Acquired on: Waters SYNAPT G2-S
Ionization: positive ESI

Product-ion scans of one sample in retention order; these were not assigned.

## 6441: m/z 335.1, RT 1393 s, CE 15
**>50%** 138.9 219.0 261.1
**15-50%** 104.9 123.0 157.0 159.0 163.0 165.0 191.0 203.0
**4-15%** 81.1 83.9 129.6 140.2 140.9 141.0 158.0 161.0 166.9 177.0 183.0 189.0 195.0 201.0 221.0 263.0 271.7

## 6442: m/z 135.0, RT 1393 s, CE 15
**>50%** 112.8
**15-50%** 62.1 64.0 69.2 79.0 79.0 97.0 105.0 112.0 120.6

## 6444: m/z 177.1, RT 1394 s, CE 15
**>50%** 135.0 159.0
**15-50%** 80.0 87.0 91.0 101.0 103.0 117.0 131.0 133.0
**4-15%** 79.0 79.5 87.0 89.0 89.0 105.0 113.0 115.0 115.0 129.0 131.0 135.1 136.1

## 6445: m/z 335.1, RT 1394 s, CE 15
**>50%** 138.9 219.0
**15-50%** 123.0 141.0 149.0 157.0 159.0 163.0 165.0 195.0 203.0 261.1
**4-15%** 104.9 117.0 137.0 143.0 158.0 163.0 165.0 166.9 177.0 177.0 191.0 191.0 201.0 220.0 221.0 262.1

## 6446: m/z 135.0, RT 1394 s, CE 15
**>50%** 79.0 94.2 95.2 120.0
**15-50%** 83.1 119.1 135.0

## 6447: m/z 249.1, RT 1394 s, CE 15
**>50%** 59.4 84.1 152.1 166.1 170.0 176.1 183.0 207.2
**15-50%** 56.9 99.1 149.1 170.1 177.1 183.2 189.1 249.2

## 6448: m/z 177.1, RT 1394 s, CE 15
**>50%** 63.0 159.0
**15-50%** 79.0 87.0 103.8 113.0 115.0 117.0 127.0 129.0 131.0 141.0 174.1
**4-15%** 60.0 63.0 67.1 77.0 96.1 103.0 105.0 111.0 131.0 135.0 135.4 160.0 160.0 174.0 177.1

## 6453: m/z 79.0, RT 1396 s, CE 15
**>50%** 50.5 50.9 55.8 56.7 58.1 59.6 59.9 60.6 62.3 64.9 66.2 69.6 69.7 70.5 76.0 77.0 77.1
**15-50%** 51.0 51.1 52.7 53.3 54.9 59.0 59.0 72.6 72.7 73.9

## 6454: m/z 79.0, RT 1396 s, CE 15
**>50%** 61.4

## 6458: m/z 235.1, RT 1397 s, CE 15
**>50%** 120.4 132.9 138.9 235.1
**15-50%** 52.1 53.9 60.6 74.2 87.7 118.0 127.3 131.1 134.6 135.8 136.1 141.0 157.0 163.0 165.0 166.9 170.1 172.1 176.0 194.2 223.4
**4-15%** 153.4

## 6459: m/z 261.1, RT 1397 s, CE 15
**>50%** 56.0 138.9
**15-50%** 77.7 79.0 79.1 104.9 108.3 114.3 123.0 126.7 135.0 138.2 141.0 147.0 158.0 159.0 163.0 169.6 176.0 181.0 191.0 207.0 212.0 226.6 261.1
**4-15%** 106.1 139.3 140.9

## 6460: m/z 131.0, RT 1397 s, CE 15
**>50%** 53.2 77.0 94.5 101.2 123.0 131.1

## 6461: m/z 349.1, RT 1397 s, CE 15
**>50%** 139.0 201.0 219.0 261.0
**15-50%** 79.1 126.1 133.0 136.7 137.0 139.9 157.0 158.0 158.0 159.0 163.0 165.0 183.0 189.0 191.1 192.6 196.0 202.0 210.0 216.2 219.0 220.0 240.8 341.7

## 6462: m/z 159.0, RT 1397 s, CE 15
**>50%** 117.0 117.0
**15-50%** 51.5 68.0 73.0 98.1 141.0
**4-15%** 63.0 111.0 131.0 159.0

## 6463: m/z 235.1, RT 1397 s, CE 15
**>50%** 80.0 138.9 165.0 219.0 235.0
**15-50%** 55.6 83.1 113.2 119.1 120.9 123.0 124.1 147.0 153.3 157.0 162.1 173.0 178.1 189.7 191.0 196.1 220.0 235.1
**4-15%** 173.0

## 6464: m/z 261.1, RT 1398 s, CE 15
**>50%** 103.0 123.0 139.0 192.0 201.0 205.1
**15-50%** 81.0 104.0 116.0 130.0 137.2 143.1 157.0 163.0 165.0 169.4 173.0 177.0 177.0 183.0 201.1 203.1 220.0 220.0 221.0 261.1 261.1

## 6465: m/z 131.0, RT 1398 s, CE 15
**>50%** 51.3 92.5

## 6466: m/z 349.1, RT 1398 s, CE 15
**>50%** 219.0
**15-50%** 123.0 138.9 141.0 147.0 157.0 163.0 166.9 187.1 191.0 201.0 261.0 261.1
**4-15%** 79.1 149.0 165.0 167.0 171.1 174.0 177.0 185.0 195.0 207.0 218.0 246.9 335.1 349.1 349.2

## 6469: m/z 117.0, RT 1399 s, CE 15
**>50%** 59.0 60.5 68.2 68.9 72.3 73.2 76.7 76.9 76.9 79.4 84.5 88.1 91.4 91.8 98.1 98.9 101.9 108.8 109.2 112.2 112.6 113.0 114.2 117.3
**15-50%** 74.9 76.9 93.9 102.0

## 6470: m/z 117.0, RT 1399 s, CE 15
**>50%** 58.3 88.8
**15-50%** 51.3 111.3 112.0

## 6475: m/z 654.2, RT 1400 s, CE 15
**>50%** 169.3 177.1 298.2
**15-50%** 61.0 66.6 68.1 99.4 107.0 117.4 160.0 160.9 175.0 190.2 293.5 298.1 302.9 308.9 341.9 346.1 388.1 525.4 548.0 550.0 562.9 586.5 614.8 634.1 634.3

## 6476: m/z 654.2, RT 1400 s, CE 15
**>50%** 135.0 159.0 159.0 177.1 558.2
**15-50%** 79.0 111.0 123.1 171.3 177.1 179.2 267.4 324.7 357.2 396.7 410.9 414.2 430.4 472.1 473.6 481.9 489.8 526.1 541.0 565.7 610.1 610.2 635.6

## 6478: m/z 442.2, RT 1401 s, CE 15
**>50%** 139.1 154.1 159.0 159.0 172.9 360.0
**15-50%** 51.9 53.0 59.3 71.0 87.1 114.8 121.4 123.5 127.2 163.9 191.2 203.0 249.6 288.2 318.3 351.4 358.1 373.0 385.5 398.0 410.6 416.2

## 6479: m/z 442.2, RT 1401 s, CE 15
**>50%** 159.0
**15-50%** 135.0 247.9 319.3 417.8
**4-15%** 61.7 69.7 135.3 147.1 160.0 161.0 166.7 212.7 248.0 299.2 300.3 300.8 315.0 335.5 336.1 366.3 378.8 385.8 392.8 396.6 397.4 424.2 425.6

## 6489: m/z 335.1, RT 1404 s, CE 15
**>50%** 138.9
**15-50%** 123.0 139.9 157.0 159.0 165.0 191.0 219.0 261.1
**4-15%** 79.0 79.1 120.9 140.9 141.0 163.0 164.9 175.0 177.0 179.0 183.0 195.0 195.5 201.0 202.0 203.0 220.0 262.1 284.7

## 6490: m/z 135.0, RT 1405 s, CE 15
**>50%** 128.1
**15-50%** 68.4 83.3 114.0 135.0

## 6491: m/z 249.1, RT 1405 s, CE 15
**>50%** 113.0 124.2 135.1 166.8 233.0 235.1 249.1

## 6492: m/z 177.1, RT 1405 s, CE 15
**>50%** 159.0
**15-50%** 62.5 63.0 79.0 131.0
**4-15%** 52.4 71.1 77.0 98.0 104.0 105.0 108.0 109.1 113.0 113.3 117.0 118.0 119.0 120.0 120.0 127.3 131.1 133.0 137.0 137.0 141.0 151.1 159.3

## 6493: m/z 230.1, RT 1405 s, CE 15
**>50%** 97.6
**15-50%** 131.0 159.0
**4-15%** 58.9 89.9 103.0 104.3 113.0 123.0 123.1 124.1 126.1 129.0 135.0 135.1 141.0 142.0 160.0 175.1 177.4
**<4%** 135.0

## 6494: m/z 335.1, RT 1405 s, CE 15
**>50%** 138.9 219.0 261.1
**15-50%** 123.0 147.0 157.0 159.0 163.0 165.0 191.0 201.0 203.0
**4-15%** 81.1 131.0 139.9 140.9 141.0 157.0 166.9 177.0 189.0 191.0 192.0 195.0 202.0 221.0 263.0 321.1
